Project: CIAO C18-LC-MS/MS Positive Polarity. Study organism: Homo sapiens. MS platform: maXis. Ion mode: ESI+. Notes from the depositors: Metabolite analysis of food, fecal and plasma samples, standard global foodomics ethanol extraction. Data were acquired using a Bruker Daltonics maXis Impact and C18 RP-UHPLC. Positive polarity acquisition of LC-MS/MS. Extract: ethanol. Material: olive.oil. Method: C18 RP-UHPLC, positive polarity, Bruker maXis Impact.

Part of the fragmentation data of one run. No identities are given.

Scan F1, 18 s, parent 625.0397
STRONG: 622.0289 | MEDIUM: 540.0058 / 623.0317 | WEAK: 393.9704 / 455.9872 / 475.9950 / 477.9890 / 558.0167

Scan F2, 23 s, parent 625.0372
STRONG: 622.0287 | MEDIUM: 540.0069 / 623.0319 | WEAK: 393.9712 / 455.9877 / 475.9935 / 477.9901 / 558.0170

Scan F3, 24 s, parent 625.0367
STRONG: 622.0289 | MEDIUM: 540.0065 / 623.0316 | WEAK: 393.9709 / 455.9882 / 475.9940 / 477.9898 / 558.0168

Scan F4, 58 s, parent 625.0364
STRONG: 622.0288 | MEDIUM: 540.0063 / 623.0319 | WEAK: 393.9712 / 455.9874 / 475.9931 / 477.9895 / 558.0165

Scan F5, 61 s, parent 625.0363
STRONG: 622.0286 | MEDIUM: 540.0064 / 623.0318 | WEAK: 393.9724 / 455.9886 / 475.9939 / 477.9894 / 558.0157

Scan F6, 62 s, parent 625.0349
STRONG: 622.0291 | MEDIUM: 540.0062 / 623.0319 | WEAK: 393.9716 / 455.9877 / 475.9948 / 477.9898 / 558.0175

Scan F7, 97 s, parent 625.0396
STRONG: 622.0287 | MEDIUM: 540.0064 / 623.0318 | WEAK: 393.9708 / 455.9887 / 475.9933 / 477.9901 / 558.0158

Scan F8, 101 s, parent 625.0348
STRONG: 622.0291 | MEDIUM: 540.0062 / 623.0319 | WEAK: 393.9717 / 413.9774 / 455.9880 / 475.9940 / 477.9904 / 558.0170

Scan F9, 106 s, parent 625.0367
STRONG: 622.0286 | MEDIUM: 540.0063 / 623.0311 | WEAK: 393.9712 / 455.9876 / 475.9936 / 477.9898 / 558.0158

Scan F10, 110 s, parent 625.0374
STRONG: 622.0284 | MEDIUM: 540.0062 / 623.0311 | WEAK: 393.9699 / 455.9874 / 475.9935 / 477.9895 / 558.0153

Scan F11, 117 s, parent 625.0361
STRONG: 622.0289 | MEDIUM: 540.0060 / 623.0310 | WEAK: 393.9714 / 455.9872 / 475.9948 / 477.9893 / 558.0172

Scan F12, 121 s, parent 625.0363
STRONG: 622.0286 | MEDIUM: 540.0063 / 623.0312 | WEAK: 393.9709 / 455.9872 / 475.9934 / 477.9903 / 558.0166

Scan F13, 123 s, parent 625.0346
STRONG: 622.0286 | MEDIUM: 540.0061 / 623.0316 | WEAK: 393.9712 / 475.9953 / 477.9899 / 558.0162

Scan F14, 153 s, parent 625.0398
STRONG: 622.0287 | MEDIUM: 540.0061 / 623.0317 | WEAK: 393.9715 / 455.9884 / 475.9947 / 477.9888 / 558.0165

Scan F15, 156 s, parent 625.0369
STRONG: 622.0291 | MEDIUM: 540.0065 / 623.0320 | WEAK: 393.9714 / 455.9878 / 475.9945 / 477.9897 / 558.0164

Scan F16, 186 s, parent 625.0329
STRONG: 622.0286 | MEDIUM: 540.0059 / 623.0312 | WEAK: 393.9705 / 455.9878 / 475.9935 / 477.9892 / 558.0167

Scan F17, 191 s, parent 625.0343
STRONG: 622.0287 | MEDIUM: 540.0065 / 623.0321 | WEAK: 393.9709 / 455.9876 / 475.9946 / 477.9898 / 558.0179

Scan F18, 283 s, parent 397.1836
STRONG: 137.0597 / 209.0781 | MEDIUM: 119.0487 / 121.0626 / 123.0427 / 139.0683 / 165.0518 / 167.0329 / 193.0753 / 199.0600 / 207.0979 / 209.0456 / 221.1172 / 237.1134 / 239.1202 / 241.0724 / 267.1252 / 397.1840

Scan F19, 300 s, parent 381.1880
STRONG: 137.0603 | MEDIUM: 119.0484 / 121.0630 / 123.0416 / 123.0815 / 138.0656 / 139.0424 / 165.0521 / 209.0797 / 235.0970 | WEAK: 95.0502 / 220.1056 / 223.0925 / 225.0753 / 321.1241 / 381.1896

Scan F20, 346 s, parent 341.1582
STRONG: 240.2314 | MEDIUM: 121.0631 / 123.0429 / 123.0798 / 137.0598 / 137.0954 / 139.0051 / 175.1103 / 181.0832 / 183.1758 / 241.2373 | WEAK: 79.0547 / 139.0744 / 141.0181 / 151.0406 / 179.1033 / 193.0808 / 339.1758

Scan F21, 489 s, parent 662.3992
STRONG: 662.4000 | MEDIUM: 123.0416 / 124.0859 / 137.0567 / 179.0704 / 181.0833 / 193.0857 / 197.0782 / 209.0773 / 211.0975 / 237.1113 / 255.1185 / 271.1112 / 297.1359 / 329.1570 / 351.1811 / 357.1481 / 369.1898

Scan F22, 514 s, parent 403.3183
STRONG: 403.3180 | MEDIUM: 95.0876 / 97.0639 / 123.0425 / 123.0800 / 171.1408 / 183.0601 / 197.0791 / 255.1203 | WEAK: 111.0797 / 115.0753 / 137.0580 / 175.0262 / 195.0993 / 201.0043 / 213.1092 / 221.1134 / 401.3091

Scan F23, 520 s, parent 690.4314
STRONG: 690.4308 | MEDIUM: 123.0419 / 137.0578 / 197.0771 | WEAK: 123.0799 / 193.0860 / 209.0788 / 211.0928 / 251.1249 / 253.1053 / 271.1145 / 295.1549 / 323.1446 / 341.1559 / 345.1518 / 357.1483 / 369.1875 / 385.1815

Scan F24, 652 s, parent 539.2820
STRONG: 123.0427 / 195.0997 / 223.0930 / 237.1099 / 282.2802 / 283.2818 / 295.1527 / 299.3067 | MEDIUM: 123.0803 / 137.0580 / 193.0852 / 221.1166 / 235.1302 / 251.1232 / 281.1335 / 281.2956 / 293.1348 / 537.2910

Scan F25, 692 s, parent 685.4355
STRONG: 685.4355 | WEAK: 123.0413 / 137.0585 / 181.0821 / 193.0829 / 195.1009 / 197.0801 / 209.0785 / 237.1109 / 255.1234 / 311.1489 / 323.1486 / 325.1643 / 329.1552 / 353.1590 / 369.1905 / 385.1806 / 683.5911

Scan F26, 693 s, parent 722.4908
STRONG: 495.2674 / 496.2696 / 551.3284 / 552.3318 / 607.3904 / 608.3939 / 663.4539 / 664.4550 / 685.4341 | MEDIUM: 439.2034 / 553.3345 / 609.3966 / 665.4594 / 686.4380 | WEAK: 123.0427 / 123.0815 / 440.2066 / 497.2737

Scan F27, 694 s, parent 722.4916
STRONG: 495.2667 / 496.2703 / 551.3292 / 552.3333 / 607.3915 / 608.3938 / 663.4533 / 664.4569 / 685.4355 | MEDIUM: 439.2037 / 440.2073 / 497.2748 / 553.3351 / 609.3952 / 665.4589 / 686.4393 | WEAK: 123.0410 / 383.1406

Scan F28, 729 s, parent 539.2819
STRONG: 123.0415 / 181.0843 / 193.0837 / 209.0806 / 235.1320 / 237.1100 / 251.1248 / 282.2796 / 295.1159 / 295.1504 | MEDIUM: 137.0576 / 179.1048 / 197.0766 / 265.1034 / 279.1198 / 283.2808 / 293.1378 / 299.3058

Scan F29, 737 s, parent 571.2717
STRONG: 123.0421 / 137.0578 / 179.0682 / 181.0846 / 183.0631 / 193.0846 / 195.0996 / 197.0786 / 209.0787 / 237.1101 / 253.1055 / 255.1203 / 267.1198 / 271.1162 / 295.1512 / 311.1465 / 329.1558 / 330.1621

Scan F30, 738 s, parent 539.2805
STRONG: 123.0414 / 177.0888 / 179.0686 / 181.0841 / 193.0847 / 195.0983 / 197.0789 / 209.0789 / 235.1310 / 237.1105 / 251.1292 / 267.1218 / 279.1191 / 282.2794 / 293.1386 / 295.1157 / 295.1530 / 537.2549

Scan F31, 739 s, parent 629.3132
STRONG: 123.0422 / 137.0571 / 181.0842 / 195.0994 / 197.0777 / 209.0779 / 223.0944 / 237.1105 / 253.1045 / 255.1206 / 267.1204 / 295.1514 / 311.1469 / 323.1464 / 325.1624 / 327.1408 / 329.1588 / 341.1568

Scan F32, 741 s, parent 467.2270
STRONG: 123.0422 / 137.0569 / 163.0731 / 177.0894 / 179.0675 / 181.0838 / 193.0840 / 195.0997 / 209.0771 / 223.0950 / 237.1098 / 251.1242 / 267.1204 / 277.1414 / 279.1196 / 293.1365 / 295.1526 / 465.2387

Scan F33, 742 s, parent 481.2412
STRONG: 123.0416 / 137.0575 / 163.0733 / 177.0886 / 179.0675 / 181.0839 / 193.0839 / 195.0991 / 209.0774 / 223.0948 / 235.1304 / 237.1100 / 251.1276 / 253.1045 / 265.1051 / 267.1220 / 277.1421 / 295.1529

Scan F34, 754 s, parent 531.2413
STRONG: 123.0419 / 137.0573 / 181.0841 / 193.0840 / 195.0981 / 197.0789 / 209.0797 / 211.0954 / 237.1108 / 255.1216 / 267.1194 / 271.1152 / 529.3878 / 529.4579 | MEDIUM: 179.0667 / 223.0920 / 251.1248 / 529.2574

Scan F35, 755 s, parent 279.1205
STRONG: 221.1151 / 277.1081 / 277.1387 / 277.1773 / 279.1204 | MEDIUM: 123.0857 / 138.0905 / 191.1050 / 193.0829 / 201.0458 / 207.1377 / 223.0943 / 223.1293 / 233.1136 | WEAK: 189.0865

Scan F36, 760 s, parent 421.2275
STRONG: 123.0423 / 146.9811 / 179.0675 / 181.0849 / 191.0681 / 193.0841 / 209.0809 / 235.0924 / 235.1307 / 237.1105 / 277.1406 / 293.1365 / 321.1425 / 419.2043 / 419.2404 / 419.2759 / 419.3125 / 421.2235

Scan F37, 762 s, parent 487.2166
STRONG: 123.0419 / 137.0571 / 179.0671 / 181.0850 / 193.0826 / 197.0776 / 209.0790 / 221.1157 / 223.0959 / 237.1096 / 255.1203 / 267.1207 / 283.1174 / 295.1532 / 297.1356 | MEDIUM: 251.1246 / 357.1542 / 485.2386

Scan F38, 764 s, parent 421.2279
STRONG: 123.0420 / 146.9816 / 163.0741 / 179.0691 / 193.0841 / 209.0795 / 221.1130 / 235.1310 / 237.1116 / 251.0884 / 251.1240 / 277.1420 / 307.1514 / 321.1432 / 363.1794 / 419.2066 / 419.2758 / 419.3144

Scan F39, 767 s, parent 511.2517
STRONG: 123.0415 / 137.0570 / 179.0689 / 181.0847 / 193.0844 / 197.0788 / 209.0787 / 211.0950 / 223.0943 / 235.1303 / 237.1103 / 249.1120 / 251.1255 / 265.1066 / 267.1200 / 295.1539 / 509.2520 / 511.2493

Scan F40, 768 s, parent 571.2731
STRONG: 123.0419 / 137.0582 / 165.0529 / 181.0833 / 193.0834 / 195.1001 / 197.0797 / 207.1004 / 209.0794 / 235.1302 / 237.1101 / 253.1059 / 267.1215 / 295.1520 / 311.1491 / 323.1418 / 329.1571 / 569.2933

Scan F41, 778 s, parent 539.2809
STRONG: 123.0413 / 137.0573 / 179.0667 / 181.0838 / 193.0840 / 195.0973 / 209.0794 / 235.1297 / 237.1098 / 251.1264 / 253.1046 / 277.1380 / 279.1211 / 282.2799 / 293.1365 / 295.1541 / 537.2564 / 539.2857
